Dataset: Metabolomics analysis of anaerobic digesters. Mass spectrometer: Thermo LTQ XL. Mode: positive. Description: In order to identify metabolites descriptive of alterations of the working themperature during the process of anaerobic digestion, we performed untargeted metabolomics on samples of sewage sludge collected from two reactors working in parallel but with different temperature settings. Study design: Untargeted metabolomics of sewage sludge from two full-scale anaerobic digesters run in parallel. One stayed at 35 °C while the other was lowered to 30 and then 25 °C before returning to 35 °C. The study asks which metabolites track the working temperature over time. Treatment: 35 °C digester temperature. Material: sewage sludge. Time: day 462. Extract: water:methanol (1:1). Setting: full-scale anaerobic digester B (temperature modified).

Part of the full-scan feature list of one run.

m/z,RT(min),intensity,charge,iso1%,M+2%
104.107,18.40,1.0e4,-,-,-
130.159,18.42,8.8e4,-,-,-
141.005,18.42,1.0e4,-,-,-
358.012,18.42,8.2e3,-,-,-
146.980,18.43,2.3e4,-,-,-
277.104,18.43,7.6e3,-,-,-
180.978,18.45,4.1e4,-,-,-
98.975,18.45,1.8e4,-,-,-
183.047,18.45,1.5e4,-,-,-
288.117,18.45,1.0e4,-,-,-
411.322,18.45,9.1e3,-,-,-
114.091,18.46,1.6e4,-,-,-
286.121,18.46,1.2e4,-,-,-
146.099,18.46,8.8e3,-,-,-
140.002,18.49,4.1e5,-,-,-
167.110,18.51,7.8e3,-,-,-
64.015,18.52,3.1e5,-,-,-
326.066,18.52,1.4e4,-,-,-
140.002,18.54,3.4e5,-,-,-
117.113,18.55,1.7e4,-,-,-
185.021,18.55,9.2e3,-,-,-
200.028,18.58,1.8e4,-,-,-
98.975,18.58,1.6e4,-,-,-
242.087,18.58,8.9e3,-,-,-
164.107,18.60,5.7e4,-,-,-
524.305,18.60,1.0e4,-,-,-
124.087,18.60,8.1e3,-,-,-
146.099,18.60,8.0e3,-,-,-
59.066,18.61,8.4e3,-,-,-
256.952,18.61,8.2e3,-,-,-
146.094,18.63,2.2e4,-,-,-
172.907,18.63,8.1e3,-,-,-
364.091,18.64,1.5e4,-,-,-
155.154,18.64,1.4e4,-,-,-
568.332,18.64,1.2e4,-,-,-
255.989,18.64,9.6e3,-,-,-
267.172,18.64,8.4e3,-,-,-
64.015,18.66,3.1e5,1,2,-
287.117,18.66,9.4e4,-,-,-
60.057,18.66,1.1e4,-,-,-
114.892,18.66,1.1e4,-,-,-
98.975,18.66,1.0e4,-,-,-
268.103,18.66,1.0e4,-,-,-
325.073,18.67,1.8e4,-,-,-
378.321,18.67,1.0e4,-,-,-
326.068,18.69,1.5e4,-,-,-
158.986,18.69,1.1e4,-,-,-
167.110,18.70,9.9e3,-,-,-
165.109,18.72,1.7e5,-,-,-
192.141,18.72,4.8e4,1,12,-
164.140,18.72,1.4e4,-,-,-
104.992,18.72,1.0e4,-,-,-
140.002,18.73,3.9e5,-,-,-
59.061,18.73,1.5e4,-,-,-
286.105,18.73,1.4e4,-,-,-
181.028,18.75,3.9e5,-,-,-
60.063,18.75,3.1e4,-,-,-
213.934,18.75,1.6e4,-,-,-
96.921,18.75,1.4e4,-,-,-
286.107,18.75,1.3e4,-,-,-
503.376,18.75,1.2e4,-,-,-
80.993,18.75,1.0e4,-,-,-
59.054,18.75,8.3e3,-,-,-
117.114,18.76,1.1e4,-,-,-
146.095,18.78,1.1e4,-,-,-
64.015,18.79,3.2e5,-,-,-
241.528,18.79,9.0e3,-,-,-
77.071,18.81,1.9e4,-,-,-
398.002,18.81,1.1e4,-,-,-
277.478,18.81,8.6e3,-,-,-
358.368,18.82,1.1e4,-,-,-
411.322,18.82,1.1e4,-,-,-
184.045,18.82,1.0e4,-,-,-
109.076,18.82,9.6e3,-,-,-
568.332,18.84,7.7e3,-,-,-
59.061,18.85,3.2e4,-,-,-
164.106,18.85,3.2e4,-,-,-
124.095,18.85,1.5e4,-,-,-
267.172,18.85,7.7e3,-,-,-
316.001,18.87,1.4e4,-,-,-
104.107,18.88,1.4e4,-,-,-
64.015,18.90,2.9e5,-,-,-
105.042,18.93,1.3e4,-,-,-
200.042,18.93,1.1e4,-,-,-
306.264,18.93,9.8e3,-,-,-
164.113,18.94,4.9e4,-,-,-
98.975,18.94,1.9e4,-,-,-
166.113,18.94,1.5e4,-,-,-
200.027,18.94,1.5e4,-,-,-
120.966,18.96,2.5e4,-,-,-
98.975,18.96,1.5e4,-,-,-
153.090,18.96,9.9e3,-,-,-
411.322,18.96,9.3e3,-,-,-
286.123,18.97,9.0e3,-,-,-
61.047,18.99,9.7e3,-,-,-
140.002,19.00,3.6e5,-,-,-
165.109,19.00,1.9e5,-,-,-
74.096,19.00,1.1e5,-,-,-
200.018,19.00,1.4e4,-,-,-
59.059,19.02,2.5e4,-,-,-
286.121,19.02,1.4e4,-,-,-
480.280,19.02,9.2e3,-,-,-
240.999,19.03,1.5e4,-,-,-
164.099,19.03,1.1e4,-,-,-
365.157,19.03,9.1e3,-,-,-
114.091,19.05,1.2e4,-,-,-
524.306,19.05,9.1e3,-,-,-
406.202,19.05,9.1e3,-,-,-
364.091,19.06,1.8e4,-,-,-
83.060,19.06,1.1e4,-,-,-
64.015,19.07,3.3e5,-,-,-
164.115,19.07,2.2e4,-,-,-
139.991,19.09,7.7e3,-,-,-
274.273,19.10,1.4e4,-,-,-
104.107,19.10,1.2e4,-,-,-
66.149,19.10,9.6e3,-,-,-
268.097,19.12,2.3e4,-,-,-
114.893,19.12,1.3e4,-,-,-
199.180,19.12,1.0e4,-,-,-
164.119,19.13,1.0e4,-,-,-
146.099,19.15,1.5e4,-,-,-
82.970,19.15,1.3e4,-,-,-
64.015,19.16,3.0e5,-,-,-
198.950,19.16,1.2e4,-,-,-
151.096,19.16,1.1e4,-,-,-
277.478,19.16,9.0e3,-,-,-
326.067,19.19,1.9e4,-,-,-
104.992,19.19,1.4e4,-,-,-
200.019,19.19,1.1e4,-,-,-
124.086,19.19,9.5e3,-,-,-
288.117,19.21,1.2e4,-,-,-
124.095,19.22,1.1e4,-,-,-
325.072,19.24,1.5e4,-,-,-
286.104,19.25,1.0e4,-,-,-
140.002,19.27,3.2e5,-,-,-
287.116,19.27,8.6e4,-,-,-
378.321,19.27,7.8e3,-,-,-
166.113,19.28,1.4e4,-,-,-
358.368,19.28,1.2e4,-,-,-
98.975,19.31,1.7e4,-,-,-
183.047,19.31,1.0e4,-,-,-
193.143,19.31,7.5e3,-,-,-
117.113,19.33,1.4e4,-,-,-
200.018,19.33,1.1e4,-,-,-
81.044,19.33,1.0e4,-,-,-
139.991,19.33,8.7e3,-,-,-
568.331,19.33,8.3e3,-,-,-
326.067,19.36,1.2e4,-,-,-
165.109,19.37,1.7e5,-,-,-
64.015,19.39,7.5e3,-,-,-
268.103,19.40,1.2e4,-,-,-
206.991,19.40,7.5e3,-,-,-
146.094,19.42,1.1e4,-,-,-
200.019,19.43,1.0e4,-,-,-
256.952,19.43,1.0e4,-,-,-
184.045,19.43,9.5e3,-,-,-
166.106,19.46,1.1e5,-,-,-
164.102,19.46,1.5e4,-,-,-
207.159,19.46,9.1e3,-,-,-
289.113,19.46,8.9e3,-,-,-
164.119,19.48,1.2e4,-,-,-
164.140,19.48,1.1e4,-,-,-
105.042,19.48,1.1e4,-,-,-
104.992,19.48,9.3e3,-,-,-
79.988,19.49,1.1e4,-,-,-
109.076,19.49,9.4e3,-,-,-
146.099,19.49,7.8e3,-,-,-
98.975,19.51,1.3e4,-,-,-
164.106,19.52,5.8e4,-,-,-
158.986,19.52,1.1e4,-,-,-
81.988,19.55,4.0e4,-,-,-
459.351,19.55,7.7e3,-,-,-
524.306,19.57,9.5e3,-,-,-
181.028,19.58,3.2e5,-,-,-
140.001,19.58,2.7e5,-,-,-
406.203,19.58,9.4e3,-,-,-
267.172,19.58,9.1e3,-,-,-
480.280,19.58,7.9e3,-,-,-
183.047,19.58,7.7e3,-,-,-
120.966,19.60,3.3e4,-,-,-
378.321,19.60,9.0e3,-,-,-
414.953,19.60,7.8e3,-,-,-
164.080,19.61,1.5e4,-,-,-
414.321,19.63,1.8e4,-,-,-
164.116,19.64,1.7e4,-,-,-
158.996,19.67,7.1e4,-,-,-
286.121,19.67,1.3e4,-,-,-
165.965,19.67,1.1e4,-,-,-
183.047,19.69,1.1e4,-,-,-
463.302,19.70,1.6e4,-,-,-
326.068,19.70,1.3e4,-,-,-
398.002,19.70,9.1e3,-,-,-
164.124,19.72,8.3e3,-,-,-
77.071,19.73,1.5e4,-,-,-
288.117,19.73,1.2e4,-,-,-
83.060,19.73,9.6e3,-,-,-
140.002,19.76,2.5e5,-,-,-
155.154,19.76,1.1e4,-,-,-
356.352,19.76,8.0e3,-,-,-
74.096,19.78,9.7e4,-,-,-
98.975,19.79,1.1e4,-,-,-
164.107,19.81,5.9e4,-,-,-
112.895,19.81,2.9e4,-,-,-
164.140,19.81,1.4e4,-,-,-
114.091,19.82,1.3e4,-,-,-
64.015,19.84,3.2e5,-,-,-
286.105,19.84,1.2e4,-,-,-
198.950,19.84,9.9e3,-,-,-
325.072,19.85,1.5e4,-,-,-
151.096,19.85,1.1e4,-,-,-
237.979,19.85,1.0e4,-,-,-
98.975,19.85,9.8e3,-,-,-
260.044,19.87,1.9e4,-,-,-
243.287,19.87,9.5e3,-,-,-
64.015,19.88,2.7e5,-,-,-
140.001,19.88,2.5e5,-,-,-
164.116,19.88,2.3e4,-,-,-
124.094,19.90,2.3e4,-,-,-
398.001,19.91,9.2e3,-,-,-
480.280,19.91,8.5e3,-,-,-
124.087,19.94,9.3e3,-,-,-
167.964,19.94,7.7e3,-,-,-
406.203,19.94,7.6e3,-,-,-
165.109,19.96,2.0e5,-,-,-
316.001,19.96,8.7e3,-,-,-
105.042,19.97,1.1e4,-,-,-
286.107,19.99,1.3e4,-,-,-
326.067,20.00,1.3e4,-,-,-
306.263,20.00,1.1e4,-,-,-
200.018,20.00,1.1e4,-,-,-
165.965,20.00,9.3e3,-,-,-
98.975,20.02,1.7e4,-,-,-
240.999,20.02,1.0e4,-,-,-
503.376,20.02,1.0e4,-,-,-
199.180,20.02,8.3e3,-,-,-
82.970,20.03,1.1e4,-,-,-
112.896,20.05,2.6e4,-,-,-
568.331,20.05,9.5e3,-,-,-
268.097,20.08,1.8e4,-,-,-
207.159,20.08,1.2e4,-,-,-
114.892,20.08,9.7e3,-,-,-
200.026,20.08,9.3e3,-,-,-
194.592,20.09,8.9e3,-,-,-
141.005,20.11,9.2e3,-,-,-
138.938,20.12,1.4e4,-,-,-
146.099,20.12,8.5e3,-,-,-
325.072,20.14,1.8e4,-,-,-
164.106,20.17,5.4e4,-,-,-
112.896,20.17,2.2e4,-,-,-
213.935,20.17,8.3e3,-,-,-
288.117,20.18,1.2e4,-,-,-
165.109,20.20,2.4e5,-,-,-
101.071,20.20,7.6e4,-,-,-
164.106,20.20,6.4e4,-,-,-
286.120,20.20,2.1e4,-,-,-
114.091,20.23,1.8e4,-,-,-
326.067,20.23,1.4e4,-,-,-
105.042,20.23,1.0e4,-,-,-
104.992,20.23,1.0e4,-,-,-
83.060,20.23,7.9e3,-,-,-
455.347,20.24,1.3e4,-,-,-
81.044,20.24,9.1e3,-,-,-
64.015,20.26,2.9e5,-,-,-
268.102,20.26,1.1e4,-,-,-
411.321,20.27,9.8e3,-,-,-
166.114,20.32,1.4e4,-,-,-
155.154,20.32,9.4e3,-,-,-
459.350,20.32,8.5e3,-,-,-
146.094,20.33,1.8e4,-,-,-
200.027,20.33,9.4e3,-,-,-
164.106,20.36,7.0e4,-,-,-
325.073,20.36,1.5e4,-,-,-
326.067,20.36,1.4e4,-,-,-
286.106,20.36,1.3e4,-,-,-
109.076,20.36,7.6e3,-,-,-
218.996,20.38,1.2e4,-,-,-
288.117,20.38,1.1e4,-,-,-
61.047,20.38,9.1e3,-,-,-
256.950,20.38,8.8e3,-,-,-
141.005,20.38,7.6e3,-,-,-
181.028,20.39,2.8e5,-,-,-
165.109,20.39,2.5e5,1,4,-
117.113,20.39,1.5e4,-,-,-
213.934,20.39,1.3e4,-,-,-
286.108,20.41,1.3e4,-,-,-
139.989,20.41,7.6e3,-,-,-
98.975,20.42,1.2e4,-,-,-
151.096,20.42,1.0e4,-,-,-
64.015,20.44,2.8e5,-,-,-
219.017,20.44,5.0e4,-,-,-
164.140,20.44,1.5e4,-,-,-
164.119,20.44,1.4e4,-,-,-
240.999,20.44,1.1e4,-,-,-
164.122,20.44,1.1e4,-,-,-
183.047,20.45,1.5e4,-,-,-
503.376,20.45,1.1e4,-,-,-
136.940,20.47,7.2e4,-,-,-
146.099,20.47,1.0e4,-,-,-
164.096,20.47,8.5e3,-,-,-
140.001,20.48,2.3e5,-,-,-
435.251,20.48,1.1e4,-,-,-
325.073,20.51,1.3e4,-,-,-
212.087,20.51,1.1e4,-,-,-
165.109,20.53,2.3e5,-,-,-
288.117,20.53,1.3e4,-,-,-
391.284,20.54,1.4e4,-,-,-
150.094,20.54,1.3e4,-,-,-
268.102,20.54,1.2e4,-,-,-
120.966,20.56,1.8e4,-,-,-
64.015,20.57,2.4e5,-,-,-
112.895,20.57,2.0e4,-,-,-
98.975,20.57,1.2e4,-,-,-
165.965,20.59,8.8e3,-,-,-
165.109,20.60,2.4e5,-,-,-
66.149,20.60,8.0e3,-,-,-
590.425,20.62,1.3e4,-,-,-
83.060,20.62,1.0e4,-,-,-
286.119,20.63,3.5e4,-,-,-
124.086,20.63,8.1e3,-,-,-
74.096,20.65,9.7e4,-,-,-
164.080,20.65,1.5e4,-,-,-
146.095,20.65,1.3e4,-,-,-
60.057,20.65,1.0e4,-,-,-
96.921,20.69,1.3e4,-,-,-
164.093,20.69,9.0e3,-,-,-
164.106,20.71,6.5e4,-,-,-
59.059,20.72,2.5e4,-,-,-
200.018,20.72,8.3e3,-,-,-
64.015,20.74,2.7e5,-,-,-
165.109,20.74,2.5e5,1,6,4
118.086,20.74,3.6e4,-,-,-
98.975,20.74,9.9e3,-,-,-
411.322,20.74,9.3e3,-,-,-
114.091,20.75,1.5e4,-,-,-
81.987,20.77,3.6e4,-,-,-
325.072,20.77,1.3e4,-,-,-
243.287,20.77,9.1e3,-,-,-
146.093,20.81,2.0e4,-,-,-
164.113,20.83,6.4e4,-,-,-
286.106,20.83,1.4e4,-,-,-
164.124,20.83,8.3e3,-,-,-
95.060,20.83,7.9e3,-,-,-
104.992,20.84,1.1e4,-,-,-
268.102,20.84,9.2e3,-,-,-
503.377,20.86,8.4e3,-,-,-
287.117,20.87,1.1e5,-,-,-
267.172,20.87,7.7e3,-,-,-
140.001,20.89,1.9e5,-,-,-
358.368,20.89,1.3e4,-,-,-
165.109,20.90,2.8e5,-,-,-
64.015,20.90,2.6e5,-,-,-
170.128,20.90,2.9e4,-,-,-
178.125,20.90,2.6e4,-,-,-
302.305,20.90,1.2e4,-,-,-
326.067,20.90,1.1e4,-,-,-
294.929,20.90,1.0e4,-,-,-
200.026,20.90,7.8e3,-,-,-
194.596,20.90,7.5e3,-,-,-
81.044,20.92,8.7e3,-,-,-
98.975,20.93,9.5e3,-,-,-
325.072,20.95,1.2e4,-,-,-
204.995,20.95,1.0e4,-,-,-
164.119,20.96,1.6e4,-,-,-
166.113,20.98,1.6e4,-,-,-
164.124,20.99,9.2e3,-,-,-
140.001,21.01,2.1e5,-,-,-
81.988,21.01,2.8e4,-,-,-
117.113,21.01,1.8e4,-,-,-
96.921,21.01,8.4e3,-,-,-
155.154,21.01,8.1e3,-,-,-
112.895,21.02,3.0e4,-,-,-
104.107,21.02,1.2e4,-,-,-
158.984,21.05,9.9e3,-,-,-
199.180,21.07,8.5e3,-,-,-
83.060,21.08,9.4e3,-,-,-
286.123,21.10,7.7e3,-,-,-
268.097,21.11,2.2e4,-,-,-
167.110,21.11,1.3e4,-,-,-
294.929,21.11,1.2e4,-,-,-
104.992,21.11,1.1e4,-,-,-
217.049,21.11,7.5e3,-,-,-
64.015,21.13,2.4e5,-,-,-
192.141,21.13,5.2e4,-,-,-
164.171,21.13,1.6e4,-,-,-
325.073,21.13,1.4e4,-,-,-
268.099,21.13,1.4e4,-,-,-
81.988,21.14,2.7e4,-,-,-
204.141,21.14,1.4e4,-,-,-
61.047,21.14,9.2e3,-,-,-
278.955,21.16,8.4e3,-,-,-
105.042,21.17,1.3e4,-,-,-
268.103,21.17,1.1e4,-,-,-
193.144,21.17,8.1e3,-,-,-
114.091,21.19,2.0e4,-,-,-
166.114,21.19,1.5e4,-,-,-
164.140,21.23,9.6e3,-,-,-
81.044,21.25,8.1e3,-,-,-
104.992,21.26,8.9e3,-,-,-
120.966,21.31,1.7e4,-,-,-
289.113,21.32,8.6e3,-,-,-
